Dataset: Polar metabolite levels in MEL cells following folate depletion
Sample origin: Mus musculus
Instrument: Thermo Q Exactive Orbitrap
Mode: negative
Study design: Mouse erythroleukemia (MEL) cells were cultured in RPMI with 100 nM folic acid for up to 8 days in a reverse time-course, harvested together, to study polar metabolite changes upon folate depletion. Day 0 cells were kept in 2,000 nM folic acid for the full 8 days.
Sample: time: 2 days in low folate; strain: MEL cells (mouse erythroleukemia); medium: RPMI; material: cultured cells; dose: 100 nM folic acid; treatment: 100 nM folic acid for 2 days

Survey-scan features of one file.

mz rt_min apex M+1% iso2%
228.839 19.23 1.4e5 - -
123.005 19.23 1.3e5 - -
720.770 19.23 1.3e5 - -
314.919 19.23 1.2e5 - -
87.973 19.23 1.1e5 - -
100.958 19.23 1.0e5 - -
101.014 19.23 8.8e4 - -
167.961 19.26 4.4e5 - -
944.029 19.26 3.5e5 - -
185.972 19.26 2.3e5 - -
454.854 19.26 2.1e5 - -
296.920 19.26 1.6e5 - -
138.999 19.26 1.4e5 - -
359.893 19.26 1.3e5 - -
150.963 19.26 1.1e5 - -
860.389 19.28 3.3e5 85 -
984.181 19.28 2.5e5 - -
527.331 19.28 2.5e5 72 -
187.956 19.28 1.6e5 - -
692.786 19.28 1.3e5 - -
142.983 19.28 1.3e5 - -
229.047 19.28 1.2e5 - -
556.808 19.28 1.0e5 - -
207.954 19.30 3.1e5 - -
344.879 19.30 2.8e5 - -
419.868 19.30 2.7e5 - -
567.832 19.30 2.0e5 - -
346.889 19.30 1.9e5 - -
450.843 19.30 1.6e5 - -
288.888 19.30 1.2e5 - -
394.853 19.30 1.1e5 - -
122.964 19.33 4.0e5 - -
291.896 19.33 2.5e5 - -
228.958 19.33 1.7e5 - -
232.925 19.33 8.3e4 - -
131.968 19.35 6.4e4 - -
100.982 19.37 2.5e5 - -
166.965 19.37 9.3e4 - -
82.975 19.40 3.7e5 - -
931.029 19.40 1.2e5 - -
122.964 19.42 3.5e5 - -
262.908 19.42 1.7e5 - -
664.784 19.42 9.5e4 - -
376.372 19.42 6.7e4 - -
154.948 19.42 5.7e4 - -
799.732 19.45 1.2e5 - -
101.981 19.45 1.1e5 - -
292.909 19.45 6.1e4 - -
200.958 19.47 5.2e5 - -
222.916 19.47 2.7e5 - -
620.787 19.47 2.3e5 - -
726.753 19.47 2.2e5 - -
587.800 19.47 1.8e5 - -
693.767 19.47 1.5e5 - -
852.716 19.47 1.4e5 - -
830.055 19.47 9.6e4 - -
240.950 19.47 8.2e4 - -
178.976 19.47 7.1e4 - -
794.735 19.47 6.9e4 - -
674.273 19.47 6.3e4 - -
84.991 19.47 4.9e4 - -
258.910 19.47 4.0e4 - -
673.772 19.49 2.3e5 - -
640.783 19.49 1.8e5 - -
946.672 19.49 1.7e5 - -
832.716 19.49 1.5e5 - -
567.804 19.49 1.4e5 - -
746.749 19.49 1.4e5 - -
779.736 19.49 1.3e5 - -
668.767 19.49 1.1e5 - -
356.376 19.49 1.0e5 - -
122.923 19.49 8.9e4 - -
938.682 19.49 8.6e4 - -
158.083 19.49 6.0e4 - -
113.000 19.49 4.1e4 - -
628.775 19.52 5.6e5 10 -
562.801 19.52 4.9e5 - -
129.020 19.52 3.4e5 - -
840.707 19.52 3.2e5 - -
734.739 19.52 2.8e5 - -
99.009 19.52 2.1e5 - -
342.884 19.52 2.0e5 - -
681.758 19.52 1.2e5 - -
121.041 19.52 1.2e5 - -
461.838 19.52 1.1e5 - -
701.754 19.52 8.5e4 - -
83.014 19.52 8.0e4 - -
143.035 19.52 5.7e4 - -
500.826 19.54 1.5e5 - -
302.892 19.54 1.2e5 - -
575.791 19.54 9.1e4 - -
648.770 19.54 8.6e4 - -
160.965 19.54 8.2e4 - -
392.882 19.54 7.0e4 - -
432.875 19.54 6.6e4 - -
807.719 19.54 5.7e4 - -
454.841 19.54 5.2e4 - -
156.909 19.54 5.1e4 - -
123.014 19.54 3.9e4 - -
363.861 19.57 3.4e5 16 -
